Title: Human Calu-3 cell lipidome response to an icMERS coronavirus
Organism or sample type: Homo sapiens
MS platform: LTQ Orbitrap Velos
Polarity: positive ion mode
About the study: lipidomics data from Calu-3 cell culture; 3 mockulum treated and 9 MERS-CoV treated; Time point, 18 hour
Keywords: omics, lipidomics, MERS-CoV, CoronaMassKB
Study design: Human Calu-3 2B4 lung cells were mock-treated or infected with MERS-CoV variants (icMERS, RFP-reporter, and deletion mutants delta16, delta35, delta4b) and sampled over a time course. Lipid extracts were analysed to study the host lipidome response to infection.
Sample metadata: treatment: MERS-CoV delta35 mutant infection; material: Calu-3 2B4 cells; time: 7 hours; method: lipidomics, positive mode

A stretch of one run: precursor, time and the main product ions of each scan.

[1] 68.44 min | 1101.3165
<mz_values>392.2432 464.4921 490.4373 540.5195 550.7429 552.7794 611.7996 637.8137 745.0142 1014.0161 1041.1346 1042.0648 1042.9584 1043.8726 1065.2152 1066.1990 1083.1342 1084.1542</mz_values>
<intensity_values>18 22 47 20 22 36 17 26 22 17 63 56 44 39 21 32 100 98</intensity_values>

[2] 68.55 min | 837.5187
<mz_values>339.9904 445.4889 463.4745 652.6386 777.6765 778.7129 818.9803 820.2995</mz_values>
<intensity_values>18 57 100 2 3 15 2 11</intensity_values>

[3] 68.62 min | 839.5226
<mz_values>339.9958 341.0258 342.0565 445.5032 447.5148 463.5005 465.5698 563.6114 564.6452 654.7569 762.6860 779.7429 780.7243 792.6747 795.8998 796.7375 822.0198 822.8197</mz_values>
<intensity_values>20 9 12 60 66 100 99 9 22 9 26 42 70 29 10 9 39 24</intensity_values>

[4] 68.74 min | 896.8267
<mz_values>95.0852 109.1007 121.1006 123.1165 124.9996 146.9818 184.0732 185.0765 207.9980 598.4942 599.4914 625.4989 689.6440 691.6530 711.6298 713.6305 837.6194 878.8881</mz_values>
<intensity_values>3 3 2 2 2 9 100 3 21 2 2 3 6 3 3 4 2 3</intensity_values>

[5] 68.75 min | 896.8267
<mz_values>451.4650 455.4282 479.5335 569.5709 599.6806 615.6215 624.5973 625.6403 641.5613 735.6584 749.7372 811.8225 836.7444 837.7371 838.8307 861.8899 878.9360 879.8140</mz_values>
<intensity_values>16 20 33 21 24 20 14 20 18 16 16 25 23 59 18 17 54 100</intensity_values>

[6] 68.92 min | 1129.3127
<mz_values>147.0655 149.0447 221.0842 222.0849 225.0427 239.0947 266.9989 281.0508 282.0510 285.0090 299.0613 341.0175 342.0183 355.0693 356.0700 357.0666 359.0285 415.0357</mz_values>
<intensity_values>26 66 100 19 55 27 22 81 20 28 44 69 24 80 30 24 48 22</intensity_values>

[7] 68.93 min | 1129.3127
<mz_values>147.0657 149.0448 207.0322 221.0843 225.0428 239.0949 266.9989 281.0510 282.0517 285.0097 299.0616 341.0176 342.0187 355.0696 356.0700 359.0287 360.0290 415.0363</mz_values>
<intensity_values>28 70 23 100 63 26 25 83 24 35 52 72 29 90 41 53 22 26</intensity_values>

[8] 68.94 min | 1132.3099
<mz_values>147.0655 149.0448 221.0843 222.0847 223.0806 225.0426 239.0947 281.0511 282.0516 283.0480 299.0614 341.0176 343.0153 355.0697 356.0704 357.0679 359.0290 361.0255</mz_values>
<intensity_values>32 78 100 36 36 53 34 76 33 38 50 53 47 64 48 49 41 34</intensity_values>

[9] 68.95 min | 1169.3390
<mz_values>560.4689 561.6619 563.5007 586.4927 587.5493 633.7645 707.7072 850.9490 865.8618 1067.6763 1082.3896 1088.1625 1110.0955 1116.4124 1129.2039 1133.9473 1152.2390 1153.2606</mz_values>
<intensity_values>36 26 22 20 31 27 24 28 30 38 24 26 63 28 24 35 100 53</intensity_values>

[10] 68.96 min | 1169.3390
<mz_values>557.6053 560.3535 561.4142 586.4267 732.5903 869.8128 913.4188 963.0367 994.4105 1081.1765 1096.9119 1108.2247 1109.2080 1124.9814 1133.7545 1151.1742 1152.0680 1160.5032</mz_values>
<intensity_values>19 58 13 9 11 12 14 9 11 16 9 9 28 9 14 100 42 9</intensity_values>

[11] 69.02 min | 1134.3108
<mz_values>149.0447 221.0843 222.0842 223.0807 225.0426 281.0509 282.0519 283.0481 299.0613 301.0595 341.0177 342.0180 343.0151 355.0700 356.0697 357.0666 358.0677 361.0264</mz_values>
<intensity_values>88 100 52 64 61 61 40 68 37 41 43 44 65 49 48 75 46 40</intensity_values>

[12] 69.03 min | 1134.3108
<mz_values>281.0261 282.0563 283.0543 341.0111 343.0213 355.0806 356.0646 357.0769 358.0845 359.1278 429.0834 430.1397 431.1159 432.0936 433.1057 505.1549 506.2147 1117.1012</mz_values>
<intensity_values>23 20 32 22 42 48 50 89 45 46 42 46 100 67 58 23 19 21</intensity_values>

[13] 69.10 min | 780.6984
<mz_values>339.3296 367.3752 451.5479 479.5851 481.5549 493.5798 495.5586 507.5851 509.5560 521.5949 523.5860 535.5829 537.5740 549.5770 563.5806 577.6060 721.5723 763.6911</mz_values>
<intensity_values>3 3 3 5 27 6 50 48 66 44 20 100 11 21 38 12 3 19</intensity_values>

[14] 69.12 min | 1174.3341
<mz_values>380.4263 532.5128 547.5331 566.7447 585.5307 608.7820 613.6094 616.6147 622.9117 980.9258 1086.0560 1089.4135 1098.3280 1114.1304 1116.4900 1117.8160 1156.1426 1157.1322</mz_values>
<intensity_values>17 19 22 22 27 21 27 77 35 27 27 24 23 39 26 29 100 49</intensity_values>

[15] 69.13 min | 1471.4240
<mz_values>601.5543 850.6400 851.6659 853.5675 865.5408 869.8174 871.5264 876.5382 877.5941 879.5909 897.6335 1097.3057 1207.3126 1215.7605 1411.1859 1421.6415 1422.4464 1453.3717</mz_values>
<intensity_values>10 13 9 21 13 15 35 13 61 23 53 11 11 33 25 18 100 37</intensity_values>

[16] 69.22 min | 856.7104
<mz_values>184.0154 287.2548 509.5329 523.5405 535.5593 537.6168 571.6099 583.5638 585.5416 589.6797 597.6060 611.6059 796.8190 797.7997 821.8388 837.9576 839.1635 839.8699</mz_values>
<intensity_values>100 4 10 11 41 5 6 8 3 3 6 13 6 5 4 5 12 39</intensity_values>

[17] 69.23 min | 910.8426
<mz_values>95.0850 124.9998 146.9815 184.0731 185.0767 186.0776 283.0167</mz_values>
<intensity_values>2 6 2 100 12 4 3</intensity_values>

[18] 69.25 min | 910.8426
<mz_values>441.4244 469.4967 580.5842 581.6201 633.7841 634.7207 635.7866 721.8652 817.7365 825.8693 847.6172 850.8385 851.7878 852.9776 863.7083 892.0613 893.0142 893.8669</mz_values>
<intensity_values>21 18 29 32 17 59 100 12 13 16 15 26 25 44 23 15 55 78</intensity_values>

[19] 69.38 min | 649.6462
<mz_values>155.0770 169.2175 183.1530 197.2001 211.1679 225.2843 239.2296 253.2570 267.2600 297.2615 337.3240 339.3282 351.4081 375.4547 393.4652 593.5816 607.7294 631.5800</mz_values>
<intensity_values>29 32 37 37 35 26 60 37 32 57 44 23 41 100 79 24 40 78</intensity_values>

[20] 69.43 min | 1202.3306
<mz_values>147.0655 149.0448 207.0318 221.0842 225.0430 239.0952 266.9985 281.0509 285.0095 299.0620 326.9651 341.0176 344.9771 355.0695 359.0287 400.9840 415.0374 429.0898</mz_values>
<intensity_values>18 60 24 100 45 21 18 98 28 53 12 93 16 64 45 20 32 11</intensity_values>

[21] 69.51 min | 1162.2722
<mz_values>563.6324 580.6390 581.6427 582.6456 583.6483</mz_values>
<intensity_values>2 44 100 67 11</intensity_values>

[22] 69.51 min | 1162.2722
<mz_values>580.9296 581.7498 582.5903</mz_values>
<intensity_values>52 100 53</intensity_values>

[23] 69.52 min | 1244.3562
<mz_values>580.7230 585.6701 590.4736 616.6218 635.6747 641.5817 663.7942 664.8619 665.8774 758.7755 1145.2031 1157.1805 1184.5305 1187.3302 1203.3285 1227.1611 1228.1659 1236.2335</mz_values>
<intensity_values>35 22 26 41 40 41 54 92 29 26 24 32 34 24 36 100 55 26</intensity_values>

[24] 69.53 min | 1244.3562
<mz_values>580.7223 581.7606 618.4849 636.6959 641.6648 664.8568 679.0286 683.6713 719.5312 836.9743 979.2715 1002.2486 1033.2952 1112.2610 1183.1372 1184.6320 1208.1042 1226.2134</mz_values>
<intensity_values>34 19 24 17 25 100 16 12 12 21 15 18 12 16 12 12 13 29</intensity_values>

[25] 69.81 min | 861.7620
<mz_values>125.0000 184.0733 185.0769 186.0778</mz_values>
<intensity_values>3 100 29 16</intensity_values>

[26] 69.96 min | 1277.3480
<mz_values>147.0656 149.0447 207.0320 221.0840 225.0428 239.0946 266.9998 281.0505 282.0526 285.0103 299.0615 326.9657 341.0176 355.0698 356.0708 359.0284 400.9840 415.0369</mz_values>
<intensity_values>24 64 27 100 58 33 23 95 22 34 51 15 62 76 21 41 17 24</intensity_values>

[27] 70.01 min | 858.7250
<mz_values>184.0097 269.2000 287.2283 537.5682 549.5782 561.5840 563.6319 571.5599 573.6190 585.5527 587.6507 599.5851 601.6271 613.5991 823.8403 839.8655 840.9302 841.8359</mz_values>
<intensity_values>88 5 10 100 6 6 4 7 4 13 5 12 4 7 4 4 8 40</intensity_values>

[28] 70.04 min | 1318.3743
<mz_values>576.6725 683.7346 708.9253 712.5422 735.7552 964.1564 1022.2075 1091.5411 1122.1855 1257.2611 1258.0764 1259.0830 1260.2937 1283.0802 1288.4244 1300.3167 1301.3317 1302.4341</mz_values>
<intensity_values>28 57 31 54 24 29 26 23 22 61 76 72 71 32 48 83 100 28</intensity_values>

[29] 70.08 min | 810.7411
<mz_values>509.5267 510.5455 511.5396 523.5688 524.5456 525.5424 535.5530 536.5398 537.5382 538.5685 539.5453 550.5783 551.5556 563.5723 564.5687 565.5756 751.6052 793.7720</mz_values>
<intensity_values>20 42 33 34 70 56 33 100 97 41 34 54 52 31 96 94 35 29</intensity_values>

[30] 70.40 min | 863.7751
<mz_values>95.0850 147.8714 157.9632 286.2664 287.2370 313.2493 336.1813 422.7457 455.3111 533.4718 551.4861 578.4452 578.4877 590.5292 603.5181 618.0906 649.0016 728.7653</mz_values>
<intensity_values>67 31 39 38 45 100 37 49 35 93 61 34 34 58 53 44 45 40</intensity_values>

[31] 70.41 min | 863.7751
<mz_values>313.3627 533.5276 551.6727 553.6323 563.5899 564.6432 566.6215 569.6525 577.5654 588.7311 589.6144 590.6252 604.6193 607.6944 828.9661 845.1039 845.8924 846.8698</mz_values>
<intensity_values>25 21 67 29 26 43 21 28 22 21 40 30 21 18 19 21 42 100</intensity_values>

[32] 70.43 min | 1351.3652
<mz_values>147.0655 149.0448 207.0317 221.0842 225.0427 239.0947 266.9997 281.0508 282.0513 285.0097 299.0612 341.0172 342.0196 355.0699 356.0707 359.0273 400.9892 415.0346</mz_values>
<intensity_values>28 67 31 100 68 38 18 89 24 39 62 66 19 61 23 46 14 18</intensity_values>

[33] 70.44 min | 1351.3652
<mz_values>147.0655 149.0447 207.0320 221.0840 225.0426 239.0952 266.9991 281.0505 282.0532 285.0102 299.0609 341.0175 342.0196 355.0692 356.0701 359.0290 360.0279 415.0370</mz_values>
<intensity_values>21 75 26 85 71 26 23 100 19 33 46 61 18 63 19 42 19 21</intensity_values>

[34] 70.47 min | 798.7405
<mz_values>495.5826 496.5386 497.5639 523.6387 524.5823 525.5757 551.6395 552.6333 553.6231 580.6833 581.6702</mz_values>
<intensity_values>3 11 8 28 95 100 16 52 62 4 5</intensity_values>

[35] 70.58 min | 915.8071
<mz_values>95.0854 123.1164 220.0481 250.9464 266.7864 313.2480 351.2278 459.1278 465.1153 521.7120 565.5156 587.4982 645.4841 659.4918 665.3873 824.3724 840.1193 887.0507</mz_values>
<intensity_values>77 36 38 40 37 76 58 38 51 38 100 77 97 89 36 43 45 40</intensity_values>

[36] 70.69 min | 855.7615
<mz_values>510.6047 571.5916 572.6048 573.6078 574.6135 575.6543 577.6578 597.6412 598.6355 599.6282 600.6584 601.6523 610.6782 626.6605 627.7374 796.8047 837.9005 838.8703</mz_values>
<intensity_values>56 25 46 31 16 12 7 32 100 62 36 25 10 10 9 12 9 33</intensity_values>

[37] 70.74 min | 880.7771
<mz_values>574.6372 576.6583 577.7141 578.6614 596.5989 597.6706 598.6229 599.6188 600.6379 601.6407 602.6323 623.6546 624.6397 625.6428 626.6620 627.6376 822.7750 864.0405</mz_values>
<intensity_values>6 9 6 5 6 49 100 59 56 20 7 29 79 40 29 12 23 6</intensity_values>

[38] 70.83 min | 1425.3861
<mz_values>147.0657 149.0448 207.0328 221.0842 222.0853 225.0430 239.0951 266.9988 281.0512 282.0519 285.0091 299.0611 341.0180 342.0183 355.0696 356.0725 359.0284 400.9843</mz_values>
<intensity_values>29 69 23 100 22 76 28 30 85 24 33 57 71 20 62 18 50 17</intensity_values>

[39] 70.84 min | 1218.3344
<mz_values>296.3312 352.3935 353.3967 591.6624 608.6708 609.6735 610.6766 611.6804</mz_values>
<intensity_values>2 2 2 2 45 100 64 9</intensity_values>

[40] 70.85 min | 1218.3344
<mz_values>608.9302 609.7456 610.5957</mz_values>
<intensity_values>54 100 50</intensity_values>

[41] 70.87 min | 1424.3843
<mz_values>295.0515 324.9330 326.9966 340.9574 355.0117 358.9549 369.0479 415.0718 429.0421 502.3166 503.0960 577.2200 849.2948 1390.7806 1406.4030</mz_values>
<intensity_values>2 15 10 42 82 6 7 8 100 4 42 5 4 3 3</intensity_values>

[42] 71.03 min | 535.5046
<mz_values>123.0208 134.9571 155.1558 163.0740 219.2148 225.1759 237.1725 263.2198 281.3390 289.2640 295.2720 299.2902 307.2481 313.2879 461.4424 463.4677 481.4850 517.4438</mz_values>
<intensity_values>25 23 19 19 17 30 31 19 51 51 26 17 88 18 24 18 100 73</intensity_values>

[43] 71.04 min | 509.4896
<mz_values>99.0812 113.0158 123.0691 127.0423 141.0383 155.1341 169.1385 211.1619 225.0984 263.2798 269.2453 281.3178 449.4849 450.9868 451.9802 490.5305 491.1828 492.3024</mz_values>
<intensity_values>11 13 8 12 15 17 11 13 21 18 22 57 9 88 12 9 100 23</intensity_values>

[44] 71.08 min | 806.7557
<mz_values>95.0855 142.1226 184.0731 185.0770 186.0777 217.1245 267.2680 268.2710 296.3655 535.4658 549.4950 554.8650 573.3239 695.2523</mz_values>
<intensity_values>3 5 100 8 4 2 24 15 2 4 2 2 2 3</intensity_values>

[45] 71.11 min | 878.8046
<mz_values>551.2208 578.4045 579.2153 579.9007 604.2850 605.2643 606.4536 632.7700 860.2502 861.0405 861.9402</mz_values>
<intensity_values>3 92 72 58 100 81 8 4 2 11 8</intensity_values>

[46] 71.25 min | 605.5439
<mz_values>135.0747 149.1002 151.1231 163.1145 165.1405 247.2784 248.2757 265.2894 266.2740 267.2717 293.3351 321.3465 322.3369 339.3493 340.3510 341.3664 530.6152 531.6927</mz_values>
<intensity_values>11 8 6 6 5 24 18 100 73 13 6 21 20 12 15 5 22 8</intensity_values>

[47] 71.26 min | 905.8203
<mz_values>577.5729 601.5557 603.6184 604.6391 605.6254 606.5932 621.5552 633.6417 649.5413 888.0305 888.8616</mz_values>
<intensity_values>2 4 11 54 100 73 5 2 4 5 27</intensity_values>

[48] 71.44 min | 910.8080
<mz_values>95.0854 184.0732 303.0140 304.2252 313.2527 333.3743 392.7587 506.7517 584.3579 604.5352 605.5424 606.5440 625.5126 626.5172 627.5275 658.8546 720.3276 835.6118</mz_values>
<intensity_values>16 100 8 8 13 8 8 8 9 18 20 24 9 19 37 8 7 8</intensity_values>

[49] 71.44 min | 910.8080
<mz_values>563.6491 564.7620 565.6689 601.6823 605.7194 610.6572 611.6659 624.7618 625.6634 626.6462 627.6571 628.6480 629.6506 651.6593 652.6885 653.7305 893.0641 893.9344</mz_values>
<intensity_values>32 100 92 8 9 17 16 15 32 66 74 27 9 10 30 41 20 82</intensity_values>

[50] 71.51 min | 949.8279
<mz_values>313.1820 369.2367 577.5508 578.5955 591.5818 603.5579 604.6612 619.6465 650.6224 653.5962 665.7264 667.7110 679.6160 889.6584 890.9689 931.1768 931.9438 932.8359</mz_values>
<intensity_values>32 17 22 23 23 26 50 55 17 24 37 32 15 18 19 43 100 99</intensity_values>

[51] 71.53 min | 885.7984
<mz_values>289.2062 527.5403 537.5815 538.5997 539.5815 545.5270 555.5803 579.5945 601.5661 603.5931 612.6112 626.5645 627.6051 628.5958 629.6156 867.2708 867.9011 868.8532</mz_values>
<intensity_values>11 13 10 19 8 10 10 21 100 45 9 7 10 12 67 10 64 58</intensity_values>

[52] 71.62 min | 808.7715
<mz_values>95.0842 97.1006 111.1159 146.9818 184.0732 256.7352 372.1517 497.0401 500.1187 500.2693 523.4760 535.4672 537.4888 549.4871 604.4089 669.7819</mz_values>
<intensity_values>4 4 4 6 100 4 4 5 4 4 6 12 12 13 4 4</intensity_values>

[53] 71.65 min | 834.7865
<mz_values>124.9999 184.0731 185.0767 186.0779</mz_values>
<intensity_values>3 100 19 7</intensity_values>

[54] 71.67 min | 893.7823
<mz_values>313.2620 563.6521 579.6486 580.6509 591.6851 592.6830 593.6642 594.6669 605.6532 606.6814 607.7105 611.6385 619.6608 637.6912 651.6573 653.7305 875.9590 876.9369</mz_values>
<intensity_values>17 100 14 8 12 25 33 20 11 11 9 48 11 9 26 15 13 11</intensity_values>

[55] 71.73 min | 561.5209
<mz_values>120.9902 123.0351 135.0515 137.1182 149.0396 163.1031 177.0907 191.1289 205.1336 219.2026 233.2117 237.1882 261.2426 279.2524 289.2776 295.2774 307.3018 543.6335</mz_values>
<intensity_values>9 13 19 11 16 12 13 11 10 10 7 11 8 7 52 11 100 39</intensity_values>

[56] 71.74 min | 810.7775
<mz_values>183.9893 509.6800 510.5756 511.5478 523.5552 535.6901 536.5805 537.5705 538.5573 539.5914 551.5567 563.6240 564.5983 565.6088 630.7655 751.5849 792.9551 793.8069</mz_values>
<intensity_values>7 9 19 14 14 12 39 100 15 19 29 7 24 50 6 11 19 48</intensity_values>

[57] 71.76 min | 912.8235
<mz_values>315.3237 563.6520 564.6648 565.6685 579.6310 580.6464 611.6310 612.6792 613.6367 627.6679 628.6549 652.6737 653.6281 655.6835 656.6907 893.9340 895.1550 895.9293</mz_values>
<intensity_values>7 13 36 31 10 7 4 14 15 11 7 5 7 9 6 6 19 100</intensity_values>

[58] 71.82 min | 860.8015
<mz_values>124.9995 184.0732 185.0769 186.0778 267.2692</mz_values>
<intensity_values>3 100 21 7 3</intensity_values>

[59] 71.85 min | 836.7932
<mz_values>184.0993 523.5987 535.5540 536.6975 537.5785 538.7142 539.6824 549.5474 551.6378 562.6921 563.5983 564.6833 565.6136 577.5880 579.6536 591.6611 818.8787 819.8471</mz_values>
<intensity_values>5 6 10 14 47 15 17 21 33 23 100 19 40 34 5 23 16 35</intensity_values>

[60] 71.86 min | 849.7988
<mz_values>523.5516 548.5937 549.5394 550.5430 551.5472 552.5410 564.7170 575.5823 576.5611 577.5349 578.5614 591.4702 592.5712 603.6561 604.6027 789.8063 831.9880 832.9305</mz_values>
<intensity_values>3 4 51 100 8 17 3 29 54 23 69 3 3 10 29 4 12 33</intensity_values>
